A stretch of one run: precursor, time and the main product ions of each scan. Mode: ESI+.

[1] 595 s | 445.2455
107.9634 7
334.1261 6
378.1874 9
399.2346 17
400.2357 8
430.2625 8
442.9905 7
443.2954 19
443.3430 24
445.2411 100

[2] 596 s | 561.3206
219.1030 8
282.2911 7
310.3162 8
359.2067 7
380.0852 6
479.2931 9
559.2700 7
559.3745 53
559.5168 12
561.3233 100

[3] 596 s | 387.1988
115.9656 5
135.1216 4
339.3422 5
341.1931 22
344.7523 4
372.2259 4
385.1641 4
385.2515 28
385.2905 11
387.2018 100

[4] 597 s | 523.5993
87.0542 17
127.1417 10
190.9002 23
455.9948 13
479.3217 18
480.3417 13
482.0655 12
521.2994 12
521.4795 15
523.6047 100

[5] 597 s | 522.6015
87.0405 6
90.0615 5
216.1091 7
226.9535 4
254.7274 5
286.9944 4
479.3201 17
480.3260 6
492.2078 5
522.5978 100

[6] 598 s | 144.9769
98.9476 2
117.9783 2
121.9646 100
131.9589 11
144.9805 40

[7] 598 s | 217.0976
90.9781 64
133.9288 56
148.9787 44
174.9565 62
209.9885 100
215.1303 87

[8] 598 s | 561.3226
123.0548 7
282.2788 9
284.2987 8
309.3256 10
476.2059 10
515.3043 9
516.3227 8
559.3784 100
559.5189 29
561.3198 82

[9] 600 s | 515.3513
176.0364 12
298.9838 10
318.2961 12
321.2055 11
411.2597 9
446.5027 13
471.0497 9
508.8239 8
513.3677 10
515.3519 100

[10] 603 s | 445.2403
216.9318 5
247.1271 4
375.9084 3
399.2200 4
404.2821 5
443.2955 29
443.3446 20
445.2407 100

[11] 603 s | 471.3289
89.0593 10
154.9715 5
213.2395 9
359.0594 6
395.1541 5
428.2626 7
469.0315 8
469.0850 5
469.2997 11
471.3219 100

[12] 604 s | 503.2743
103.0125 100
172.9923 70
209.0815 60
341.2044 57
365.1750 45
366.4016 60
457.2685 38
458.2610 43
501.3435 60
501.4379 47

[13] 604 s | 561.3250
115.0719 7
149.1337 7
158.9608 8
218.1829 6
457.2895 7
458.2617 8
515.3178 10
559.3869 95
559.5097 32
561.3226 100

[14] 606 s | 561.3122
85.0999 10
124.0840 17
198.0812 8
282.2817 24
327.3482 8
495.2971 12
515.3325 11
558.4088 7
559.3842 100
559.5182 38

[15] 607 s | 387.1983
119.0854 10
137.1332 7
158.9642 8
219.0007 8
226.9210 8
341.1952 19
342.1962 10
385.1695 8
385.2627 34
387.1979 100

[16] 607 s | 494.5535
98.9837 100
187.1472 26
316.8043 31
318.7926 23
319.2254 25
326.8789 37
369.0974 24
429.9845 32
490.5132 29
491.9880 23

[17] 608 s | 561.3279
98.9847 8
171.1343 6
245.1320 6
310.3070 9
515.3152 8
559.3083 9
559.3790 93
559.5178 18
559.7927 7
561.3228 100

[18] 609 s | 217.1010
80.9474 14
133.9228 6
169.9426 5
217.1033 100

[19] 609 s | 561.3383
115.9626 10
169.1250 12
207.0019 14
215.0365 10
282.2775 19
310.3151 11
515.3222 11
559.3276 20
559.3860 100
559.5208 19

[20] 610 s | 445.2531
188.9098 34
210.7686 32
341.1959 18
346.2462 20
401.2530 17
425.3154 16
427.9725 27
443.3018 100

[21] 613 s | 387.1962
80.9485 5
147.0940 6
283.1487 6
341.1897 17
380.2788 8
385.2567 40
387.1972 100

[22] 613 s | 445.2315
266.3264 55
358.1677 27
399.2190 39
399.2407 48
400.2354 24
434.7369 27
442.1387 39
442.2831 32
443.2802 100
443.3056 97

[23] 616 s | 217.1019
80.9492 14
90.9798 9
148.9312 10
152.9378 7
177.0855 5
194.9626 8
217.1036 100

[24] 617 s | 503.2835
204.9876 8
293.1259 7
399.2229 7
438.1956 5
457.2820 8
458.2833 12
500.2650 6
500.3673 6
501.3361 11
503.2849 100

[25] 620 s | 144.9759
103.9543 2
118.0695 3
121.9646 100
122.0015 4
122.1205 2
122.9656 5
123.9672 3
131.9615 15

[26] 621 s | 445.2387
191.2395 4
274.9878 5
283.1451 4
297.0934 5
393.2326 4
397.2643 4
399.2354 10
400.8093 4
443.2955 25
445.2416 100

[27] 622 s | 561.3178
282.2772 7
459.2683 4
515.3217 8
516.3226 9
558.3666 10
559.2386 7
559.3843 88
559.5193 56
559.7495 5
561.3250 100

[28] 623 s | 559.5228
87.0438 20
124.0878 10
457.2778 14
513.3705 10
516.3222 10
556.3533 14
556.3918 21
557.3195 9
557.3663 40
559.5208 100

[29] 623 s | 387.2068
323.9648 16
324.1294 13
339.3401 18
341.1931 22
345.2346 18
361.1466 12
385.2180 19
385.2526 100
385.2867 28

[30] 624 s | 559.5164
87.0430 4
203.1228 3
209.1667 2
457.2743 6
515.3219 5
541.5475 2
556.5416 2
557.3715 7
557.4139 5
559.5203 100

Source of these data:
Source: Homo sapiens
Instrument: maXis
Study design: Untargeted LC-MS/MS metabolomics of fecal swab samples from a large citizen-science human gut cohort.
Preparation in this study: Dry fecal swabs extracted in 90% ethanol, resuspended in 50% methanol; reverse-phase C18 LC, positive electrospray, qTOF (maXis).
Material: feces
Clinical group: healthy
Extract: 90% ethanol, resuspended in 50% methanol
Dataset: AmericanGut3K dataset
